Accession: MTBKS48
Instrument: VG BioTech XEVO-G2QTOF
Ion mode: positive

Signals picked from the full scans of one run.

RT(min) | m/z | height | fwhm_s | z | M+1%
0.79 | 694.670 | 3.5e2 | 1 | - | -
0.79 | 796.626 | 6.5e2 | 1 | - | -
0.79 | 1468.323 | 3.8e2 | 1 | - | -
0.79 | 293.848 | 3.9e2 | 2 | - | -
0.79 | 545.728 | 3.7e2 | 1 | - | -
0.79 | 1131.456 | 3.6e2 | 1 | - | -
0.79 | 528.749 | 3.0e2 | 2 | - | -
0.80 | 207.888 | 7.5e2 | 1 | - | -
0.80 | 882.581 | 4.7e2 | 1 | - | -
0.80 | 1302.389 | 3.2e2 | 2 | - | -
0.80 | 878.598 | 6.9e2 | 2 | - | -
0.80 | 210.887 | 4.0e2 | 1 | - | -
0.80 | 1300.390 | 6.0e2 | 1 | - | -
0.80 | 1050.497 | 5.3e2 | 1 | - | -
0.80 | 526.773 | 3.9e2 | 1 | - | -
0.80 | 1047.513 | 3.8e2 | 2 | - | -
0.80 | 798.610 | 3.4e2 | 2 | - | -
0.80 | 1032.520 | 3.1e2 | 1 | - | -
0.80 | 376.806 | 8.2e2 | 1 | - | -
0.80 | 190.912 | 5.2e2 | 1 | - | -
0.80 | 1214.406 | 5.1e2 | 1 | - | -
0.80 | 1090.472 | 3.3e2 | 1 | - | -
0.80 | 1216.429 | 8.2e2 | 1 | - | -
0.80 | 1214.428 | 4.5e2 | 1 | 1 | 71
0.80 | 798.621 | 4.1e2 | 1 | - | -
0.80 | 1131.477 | 3.9e2 | 2 | - | -
0.80 | 882.566 | 3.8e2 | 1 | - | -
0.80 | 1005.520 | 3.7e2 | 2 | - | -
0.80 | 358.831 | 3.6e2 | 2 | - | -
0.80 | 528.762 | 3.1e2 | 1 | - | -
0.80 | 1089.492 | 3.0e2 | 1 | - | -
0.80 | 1466.313 | 2.9e2 | 1 | - | -
0.80 | 1384.323 | 5.6e2 | 1 | - | -
0.80 | 966.528 | 4.1e2 | 1 | - | -
0.80 | 1298.353 | 3.6e2 | 1 | - | -
0.80 | 1134.446 | 3.5e2 | 1 | 1 | 22
0.80 | 123.926 | 3.4e2 | 1 | - | -
0.80 | 1386.344 | 3.2e2 | 1 | - | -
0.81 | 1046.520 | 4.6e2 | 2 | - | -
0.81 | 966.539 | 4.3e2 | 2 | - | -
0.81 | 1218.430 | 4.2e2 | 2 | - | -
0.81 | 1468.285 | 3.7e2 | 2 | 1 | 93
0.81 | 1130.460 | 7.0e2 | 2 | - | -
0.81 | 1259.398 | 3.6e2 | 1 | - | -
0.81 | 1302.350 | 3.1e2 | 1 | - | -
0.81 | 962.521 | 5.2e2 | 1 | - | -
0.81 | 1047.486 | 3.9e2 | 3 | - | -
0.81 | 130.092 | 3.5e2 | 0 | - | -
0.81 | 1048.513 | 7.7e2 | 1 | - | -
0.81 | 210.882 | 7.6e2 | 2 | - | -
0.81 | 526.753 | 6.2e2 | 2 | - | -
0.81 | 794.598 | 6.0e2 | 1 | - | -
0.81 | 1133.474 | 3.7e2 | 1 | - | -
0.81 | 628.687 | 7.3e2 | 1 | - | -
0.81 | 588.875 | 3.6e2 | 2 | - | -
0.82 | 442.803 | 4.7e2 | 1 | - | -
0.82 | 853.652 | 4.5e2 | 1 | - | -
0.82 | 489.795 | 3.6e2 | 1 | - | -
0.82 | 487.790 | 4.5e2 | 2 | - | -
0.82 | 571.747 | 3.8e2 | 1 | - | -
0.82 | 937.623 | 3.4e2 | 1 | - | -
0.82 | 231.987 | 7.5e2 | 1 | - | -
0.82 | 420.954 | 6.4e2 | 1 | - | -
0.82 | 435.843 | 6.0e2 | 1 | - | -
0.82 | 1023.581 | 4.2e2 | 1 | - | -
0.82 | 769.694 | 3.4e2 | 1 | - | -
0.82 | 321.873 | 3.3e2 | 1 | - | -
0.82 | 670.839 | 5.6e2 | 2 | - | -
0.82 | 460.852 | 5.5e2 | 1 | - | -
0.82 | 628.781 | 4.7e2 | 1 | - | -
0.82 | 378.897 | 4.6e2 | 1 | - | -
0.82 | 544.816 | 3.6e2 | 1 | - | -
0.83 | 487.797 | 4.7e2 | 1 | - | -
0.83 | 578.845 | 4.6e2 | 1 | - | -
0.83 | 502.913 | 4.0e2 | 1 | - | -
0.83 | 462.867 | 3.4e2 | 1 | - | -
0.83 | 687.821 | 3.2e2 | 1 | - | -
0.83 | 685.726 | 3.0e2 | 1 | - | -
0.83 | 378.909 | 7.8e2 | 1 | - | -
0.83 | 630.780 | 5.1e2 | 1 | - | -
0.83 | 662.804 | 5.9e2 | 1 | - | -
0.83 | 294.935 | 5.2e2 | 1 | - | -
0.83 | 546.833 | 5.1e2 | 1 | - | -
0.83 | 333.878 | 3.5e2 | 1 | - | -
0.83 | 492.881 | 5.7e2 | 1 | - | -
0.83 | 719.848 | 4.0e2 | 1 | - | -
0.83 | 392.903 | 3.2e2 | 1 | - | -
0.83 | 326.962 | 7.5e2 | 1 | - | -
0.83 | 378.912 | 7.1e2 | 1 | - | -
0.83 | 343.947 | 6.8e2 | 1 | - | -
0.83 | 435.931 | 6.8e2 | 1 | - | -
0.83 | 392.918 | 4.5e2 | 1 | - | -
0.83 | 410.991 | 3.6e2 | 1 | - | -
0.84 | 249.909 | 5.1e2 | 1 | - | -
0.84 | 437.940 | 3.5e2 | 1 | - | -
0.84 | 467.960 | 7.8e2 | 1 | - | -
0.84 | 196.046 | 5.8e2 | 1 | - | -
0.84 | 306.953 | 4.7e2 | 1 | - | -
0.84 | 207.207 | 5.2e2 | 1 | - | -
0.84 | 249.916 | 3.8e2 | 1 | - | -
0.84 | 261.981 | 3.6e2 | 1 | - | -
0.84 | 195.976 | 3.6e2 | 1 | - | -
0.84 | 214.851 | 8.3e2 | 1 | - | -
0.84 | 383.845 | 5.3e2 | 1 | - | -
0.84 | 291.975 | 5.3e2 | 1 | - | -
0.84 | 209.957 | 7.8e2 | 1 | - | -
0.84 | 187.030 | 4.9e2 | 1 | - | -
0.84 | 162.955 | 3.5e2 | 1 | - | -
0.85 | 167.023 | 6.5e2 | 1 | - | -
0.85 | 187.034 | 4.1e2 | 1 | - | -
0.85 | 116.070 | 8.1e2 | 1 | - | -
0.85 | 156.077 | 8.0e2 | 1 | - | -
0.85 | 395.917 | 5.4e2 | 1 | - | -
0.85 | 116.037 | 4.5e2 | 1 | - | -
0.85 | 348.785 | 4.0e2 | 1 | - | -
0.85 | 189.157 | 5.9e2 | 1 | - | -
0.85 | 189.135 | 4.6e2 | 1 | - | -
0.85 | 591.871 | 3.1e2 | 1 | - | -
0.85 | 224.029 | 6.6e2 | 1 | - | -
0.86 | 408.811 | 3.0e2 | 1 | - | -
0.86 | 546.923 | 2.9e2 | 1 | - | -
0.86 | 357.957 | 8.0e2 | 1 | - | -
0.86 | 544.741 | 6.0e2 | 1 | - | -
0.86 | 116.034 | 4.6e2 | 1 | - | -
0.86 | 472.887 | 4.5e2 | 1 | - | -
0.86 | 88.040 | 3.7e2 | 1 | - | -
0.86 | 446.760 | 6.9e2 | 2 | - | -
0.86 | 312.825 | 5.4e2 | 1 | - | -
0.86 | 176.894 | 5.0e2 | 2 | - | -
0.86 | 382.086 | 4.4e2 | 0 | - | -
0.86 | 448.757 | 2.9e2 | 1 | - | -
0.86 | 203.053 | 3.0e2 | 2 | - | -
0.86 | 309.053 | 3.0e2 | 1 | - | -
0.87 | 279.048 | 8.3e2 | 1 | - | -
0.87 | 132.054 | 3.2e2 | 1 | - | -
0.87 | 131.033 | 2.9e2 | 1 | - | -
0.87 | 304.152 | 7.4e2 | 0 | - | -
0.87 | 223.973 | 3.9e2 | 1 | - | -
0.87 | 214.060 | 3.7e2 | 2 | - | -
0.87 | 265.118 | 3.6e2 | 1 | - | -
0.88 | 336.952 | 6.8e2 | 1 | - | -
0.88 | 115.089 | 4.2e2 | 3 | - | -
0.88 | 243.027 | 3.6e2 | 1 | - | -
0.88 | 286.136 | 3.5e2 | 1 | - | -
0.88 | 395.057 | 5.4e2 | 3 | - | -
0.88 | 134.048 | 5.6e2 | 1 | 1 | 11
0.88 | 291.130 | 5.4e2 | 1 | - | -
0.88 | 144.053 | 3.7e2 | 1 | - | -
0.89 | 104.070 | 3.5e2 | 2 | - | -
0.89 | 214.073 | 3.0e2 | 1 | - | -
0.89 | 163.058 | 4.8e2 | 1 | - | -
0.89 | 322.969 | 5.2e2 | 1 | - | -
0.90 | 144.048 | 7.9e2 | 1 | - | -
0.90 | 225.016 | 7.2e2 | 3 | - | -
0.90 | 281.111 | 3.2e2 | 1 | - | -
0.90 | 304.152 | 3.8e2 | 3 | - | -
0.90 | 109.028 | 5.2e2 | 2 | - | -
0.91 | 118.086 | 3.5e2 | 2 | - | -
0.91 | 163.065 | 4.5e2 | 1 | - | -
0.91 | 85.029 | 5.8e2 | 3 | - | -
0.91 | 222.033 | 4.5e2 | 1 | - | -
0.91 | 279.048 | 3.7e2 | 1 | - | -
0.92 | 97.029 | 5.1e2 | 2 | - | -
0.92 | 123.078 | 3.8e2 | 2 | - | -
0.92 | 106.047 | 3.2e2 | 1 | - | -
0.92 | 271.969 | 3.0e2 | 1 | - | -
0.92 | 134.046 | 4.5e2 | 1 | - | -
0.92 | 344.112 | 3.9e2 | 1 | - | -
0.92 | 176.103 | 5.6e2 | 3 | - | -
0.92 | 271.976 | 4.2e2 | 1 | - | -
0.93 | 267.123 | 3.3e2 | 1 | - | -
0.93 | 160.096 | 4.4e2 | 2 | - | -
0.93 | 821.199 | 4.6e2 | 1 | - | -
0.93 | 283.132 | 4.5e2 | 1 | - | -
0.93 | 255.105 | 4.4e2 | 0 | - | -
0.93 | 650.165 | 3.3e2 | 0 | 1 | 45
0.93 | 174.075 | 3.0e2 | 1 | - | -
0.93 | 344.121 | 8.2e2 | 1 | - | -
0.93 | 205.086 | 5.9e2 | 2 | - | -
0.93 | 819.220 | 4.2e2 | 1 | - | -
0.93 | 379.128 | 4.1e2 | 1 | - | -
0.93 | 456.104 | 3.4e2 | 1 | - | -
0.93 | 835.053 | 3.1e2 | 1 | - | -
0.93 | 733.224 | 5.6e2 | 1 | - | -
0.93 | 612.208 | 3.2e2 | 2 | - | -
0.94 | 328.115 | 8.5e2 | 2 | - | -
0.94 | 329.114 | 4.2e2 | 1 | - | -
0.94 | 879.210 | 3.0e2 | 1 | - | -
0.94 | 345.118 | 5.5e2 | 1 | - | -
0.94 | 315.122 | 5.0e2 | 1 | - | -
0.94 | 329.100 | 4.9e2 | 1 | - | -
0.94 | 650.173 | 4.7e2 | 1 | - | -
0.94 | 933.123 | 4.1e2 | 1 | - | -
0.94 | 143.081 | 3.9e2 | 1 | - | -
0.94 | 381.087 | 7.4e2 | 1 | - | -
0.94 | 576.139 | 4.9e2 | 1 | - | -
0.94 | 418.084 | 3.7e2 | 1 | - | -
0.94 | 144.045 | 3.1e2 | 1 | - | -
0.94 | 821.170 | 2.9e2 | 1 | - | -
0.94 | 640.099 | 5.1e2 | 1 | - | -
0.94 | 625.130 | 3.3e2 | 1 | - | -
0.94 | 418.076 | 4.0e2 | 1 | 2 | 50
0.94 | 602.176 | 3.2e2 | 0 | - | -
0.94 | 205.084 | 3.1e2 | 1 | - | -
0.95 | 313.122 | 5.5e2 | 1 | - | -
0.95 | 246.062 | 4.9e2 | 1 | - | -
0.95 | 738.173 | 3.0e2 | 1 | - | -
0.95 | 247.060 | 4.3e2 | 1 | - | -
0.95 | 360.092 | 6.4e2 | 0 | - | -
0.95 | 256.083 | 5.1e2 | 1 | - | -
0.95 | 828.167 | 4.2e2 | 1 | - | -
0.95 | 235.093 | 3.8e2 | 2 | - | -
0.95 | 330.116 | 3.4e2 | 1 | - | -
0.95 | 131.119 | 6.3e2 | 1 | - | -
0.95 | 303.138 | 6.8e2 | 1 | - | -
0.95 | 315.123 | 6.5e2 | 1 | - | -
0.95 | 455.126 | 5.0e2 | 2 | - | -
0.95 | 113.022 | 4.8e2 | 1 | - | -
0.95 | 114.091 | 4.7e2 | 1 | - | -
0.95 | 161.092 | 4.6e2 | 2 | - | -
0.95 | 455.101 | 3.9e2 | 1 | - | -
0.95 | 204.088 | 3.2e2 | 2 | - | -
0.95 | 635.110 | 3.0e2 | 2 | - | -
0.95 | 294.041 | 8.4e2 | 2 | - | -
0.95 | 409.111 | 7.4e2 | 1 | - | -
0.95 | 554.151 | 6.9e2 | 3 | - | -
0.95 | 246.059 | 4.4e2 | 1 | - | -
0.95 | 204.082 | 3.4e2 | 1 | - | -
0.95 | 538.172 | 2.9e2 | 2 | - | -
0.96 | 97.029 | 7.4e2 | 3 | - | -
0.96 | 543.131 | 6.8e2 | 3 | - | -
0.96 | 112.076 | 6.3e2 | 1 | - | -
0.96 | 246.067 | 3.6e2 | 1 | - | -
0.96 | 397.052 | 3.3e2 | 2 | - | -
0.96 | 441.103 | 7.9e2 | 1 | - | -
0.96 | 539.140 | 7.3e2 | 2 | - | -
0.96 | 203.149 | 6.6e2 | 2 | - | -
0.96 | 228.053 | 4.4e2 | 1 | - | -
0.96 | 394.084 | 3.7e2 | 1 | - | -
0.96 | 187.106 | 3.4e2 | 1 | - | -
0.96 | 585.106 | 5.0e2 | 2 | - | -
0.96 | 478.013 | 3.4e2 | 1 | - | -
0.96 | 204.090 | 3.2e2 | 1 | - | -
0.96 | 85.029 | 8.4e2 | 3 | - | -
0.96 | 255.109 | 7.5e2 | 2 | - | -
0.96 | 162.076 | 7.4e2 | 3 | - | -
0.96 | 131.117 | 5.9e2 | 1 | - | -
0.96 | 325.076 | 6.3e2 | 1 | - | -
0.96 | 199.065 | 6.2e2 | 1 | - | -
0.96 | 98.060 | 5.5e2 | 1 | - | -
0.96 | 783.225 | 3.9e2 | 2 | - | -
0.96 | 834.080 | 3.7e2 | 1 | - | -
0.97 | 473.161 | 5.3e2 | 1 | - | -
0.97 | 174.040 | 5.2e2 | 3 | - | -
0.97 | 129.057 | 4.9e2 | 3 | - | -
0.97 | 423.110 | 4.1e2 | 1 | - | -
0.97 | 144.066 | 3.9e2 | 2 | - | -
0.97 | 168.064 | 3.4e2 | 2 | - | -
0.97 | 178.040 | 3.0e2 | 1 | - | -
0.97 | 795.144 | 4.6e2 | 2 | - | -
0.97 | 69.034 | 4.3e2 | 1 | - | -
0.97 | 441.094 | 5.7e2 | 1 | - | -
0.97 | 569.157 | 4.5e2 | 1 | - | -
0.97 | 417.159 | 4.1e2 | 1 | - | -
0.97 | 141.959 | 3.4e2 | 1 | - | -
0.97 | 150.077 | 3.4e2 | 1 | - | -
0.97 | 118.032 | 8.4e2 | 3 | - | -
0.97 | 834.088 | 6.4e2 | 2 | - | -
0.97 | 612.159 | 5.7e2 | 2 | - | -
0.97 | 146.059 | 5.2e2 | 1 | - | -
0.97 | 134.044 | 4.4e2 | 3 | - | -
0.97 | 132.053 | 4.0e2 | 1 | - | -
0.97 | 294.036 | 3.7e2 | 1 | - | -
0.97 | 634.113 | 3.2e2 | 1 | - | -
0.97 | 227.066 | 3.1e2 | 2 | - | -
0.97 | 397.057 | 6.2e2 | 0 | - | -
0.97 | 382.082 | 4.7e2 | 3 | - | -
0.97 | 119.027 | 3.9e2 | 1 | - | -
0.97 | 532.200 | 3.8e2 | 2 | - | -
0.97 | 299.124 | 3.3e2 | 1 | - | -
0.97 | 294.046 | 3.2e2 | 2 | - | -
0.98 | 225.017 | 7.2e2 | 1 | - | -
0.98 | 441.101 | 5.8e2 | 1 | - | -
0.98 | 301.109 | 5.8e2 | 1 | - | -
0.98 | 495.018 | 3.8e2 | 2 | - | -
0.98 | 276.005 | 3.6e2 | 2 | - | -
0.98 | 477.007 | 3.4e2 | 1 | - | -
0.98 | 214.058 | 8.4e2 | 3 | - | -
0.98 | 398.054 | 6.2e2 | 4 | - | -
0.98 | 265.108 | 5.3e2 | 2 | - | -
0.98 | 129.037 | 4.8e2 | 1 | - | -
0.98 | 258.108 | 4.6e2 | 1 | - | -
0.98 | 255.103 | 4.2e2 | 1 | - | -
0.98 | 87.027 | 4.1e2 | 3 | - | -
0.98 | 555.142 | 5.6e2 | 2 | - | -
0.98 | 440.054 | 3.2e2 | 1 | - | -
0.98 | 245.093 | 3.0e2 | 2 | - | -
0.98 | 835.105 | 3.0e2 | 0 | - | -
0.98 | 439.059 | 3.0e2 | 2 | - | -
0.98 | 228.050 | 3.9e2 | 2 | - | -
0.99 | 569.149 | 5.7e2 | 1 | - | -
0.99 | 215.139 | 4.1e2 | 3 | - | -
0.99 | 246.063 | 3.7e2 | 1 | - | -
0.99 | 478.014 | 3.0e2 | 1 | - | -
0.99 | 503.140 | 3.0e2 | 1 | - | -
0.99 | 70.066 | 3.0e2 | 1 | - | -
0.99 | 382.036 | 3.1e2 | 1 | - | -
0.99 | 313.137 | 3.0e2 | 1 | - | -
0.99 | 178.041 | 4.3e2 | 1 | - | -
0.99 | 344.085 | 7.4e2 | 1 | - | -
0.99 | 553.146 | 7.4e2 | 1 | - | -
0.99 | 491.975 | 7.2e2 | 2 | - | -
0.99 | 128.071 | 4.3e2 | 3 | - | -
0.99 | 503.153 | 4.8e2 | 2 | - | -
0.99 | 310.098 | 3.8e2 | 1 | - | -
0.99 | 543.143 | 3.2e2 | 1 | - | -
1.00 | 348.067 | 5.2e2 | 1 | - | -
1.00 | 118.036 | 4.6e2 | 1 | - | -
1.00 | 229.153 | 4.5e2 | 2 | - | -
1.00 | 265.112 | 4.4e2 | 1 | - | -
1.00 | 199.046 | 3.7e2 | 2 | - | -
1.00 | 180.052 | 3.3e2 | 1 | - | -
1.00 | 133.051 | 2.9e2 | 2 | - | -
1.00 | 174.076 | 6.1e2 | 2 | - | -
1.00 | 229.156 | 5.3e2 | 1 | - | -
1.00 | 115.042 | 5.3e2 | 1 | - | -
1.00 | 241.155 | 7.8e2 | 1 | - | -
1.00 | 391.105 | 3.6e2 | 0 | - | -
1.00 | 476.017 | 6.6e2 | 2 | - | -
1.00 | 157.014 | 6.0e2 | 3 | - | -
1.00 | 146.065 | 5.7e2 | 1 | - | -
1.01 | 189.042 | 7.7e2 | 3 | - | -
1.01 | 156.115 | 5.4e2 | 3 | - | -
1.01 | 130.031 | 5.4e2 | 1 | - | -
1.01 | 555.138 | 3.4e2 | 1 | - | -
1.01 | 291.063 | 3.3e2 | 2 | - | -
1.01 | 503.143 | 3.2e2 | 1 | - | -
1.01 | 115.038 | 4.7e2 | 1 | - | -
1.01 | 220.081 | 3.6e2 | 1 | - | -
1.01 | 98.060 | 3.1e2 | 1 | - | -
1.01 | 234.063 | 3.0e2 | 1 | - | -
1.01 | 156.112 | 4.8e2 | 1 | - | -
1.01 | 181.045 | 3.2e2 | 1 | - | -
1.01 | 665.181 | 5.2e2 | 1 | - | -
1.01 | 174.145 | 3.5e2 | 1 | - | -
1.01 | 129.037 | 3.0e2 | 1 | - | -
1.01 | 160.077 | 2.9e2 | 1 | - | -
1.01 | 241.152 | 4.9e2 | 0 | - | -
1.01 | 174.075 | 4.6e2 | 1 | - | -
1.01 | 214.053 | 2.9e2 | 1 | - | -
1.01 | 119.089 | 2.9e2 | 1 | - | -
1.02 | 143.036 | 4.8e2 | 2 | - | -
1.02 | 124.041 | 3.4e2 | 0 | - | -
1.02 | 286.922 | 5.0e2 | 1 | - | -
1.02 | 745.149 | 3.8e2 | 2 | - | -
1.02 | 169.037 | 6.6e2 | 3 | - | -
1.02 | 189.038 | 6.3e2 | 4 | - | -
1.02 | 136.063 | 3.6e2 | 4 | - | -
1.03 | 241.155 | 4.2e2 | 1 | - | -
1.03 | 72.081 | 7.0e2 | 2 | - | -
1.03 | 360.099 | 3.5e2 | 1 | - | -
1.03 | 307.079 | 3.5e2 | 1 | - | -
1.03 | 263.017 | 3.3e2 | 1 | - | -
1.03 | 299.123 | 2.9e2 | 1 | - | -
1.03 | 146.063 | 3.3e2 | 1 | - | -
1.03 | 248.970 | 3.2e2 | 1 | - | -
1.03 | 381.082 | 3.6e2 | 0 | - | -
1.03 | 230.988 | 3.6e2 | 1 | - | -
1.03 | 286.924 | 3.5e2 | 1 | - | -
1.03 | 405.006 | 3.1e2 | 5 | - | -
1.03 | 261.042 | 3.1e2 | 2 | - | -
1.04 | 173.145 | 3.5e2 | 1 | - | -
1.04 | 229.978 | 3.0e2 | 1 | - | -
1.04 | 277.969 | 4.1e2 | 2 | - | -
1.05 | 309.090 | 5.8e2 | 2 | - | -
1.05 | 143.036 | 2.9e2 | 3 | - | -
1.05 | 396.061 | 3.9e2 | 2 | - | -
1.05 | 286.930 | 4.2e2 | 2 | - | -
1.08 | 157.014 | 4.0e2 | 3 | - | -
1.08 | 332.131 | 3.7e2 | 3 | - | -
1.09 | 184.075 | 6.0e2 | 1 | - | -
1.09 | 111.010 | 3.8e2 | 1 | - | -
1.09 | 157.011 | 6.1e2 | 2 | - | -
1.09 | 233.059 | 5.8e2 | 1 | - | -
1.09 | 309.091 | 4.0e2 | 0 | - | -
1.09 | 235.099 | 3.6e2 | 1 | - | -
1.09 | 261.038 | 3.0e2 | 1 | - | -
1.09 | 184.072 | 4.6e2 | 1 | - | -
1.09 | 146.063 | 3.5e2 | 1 | - | -
1.10 | 119.026 | 3.5e2 | 1 | - | -
1.10 | 189.036 | 4.3e2 | 1 | - | -
1.11 | 127.039 | 4.2e2 | 1 | - | -
1.12 | 157.016 | 4.4e2 | 3 | - | -
1.12 | 286.928 | 3.9e2 | 1 | - | -
1.13 | 233.057 | 3.6e2 | 2 | - | -
1.13 | 197.063 | 3.0e2 | 3 | - | -
1.13 | 277.965 | 3.0e2 | 1 | - | -
1.14 | 235.096 | 3.1e2 | 1 | - | -
1.14 | 193.929 | 3.1e2 | 2 | - | -
1.14 | 128.952 | 3.0e2 | 2 | - | -
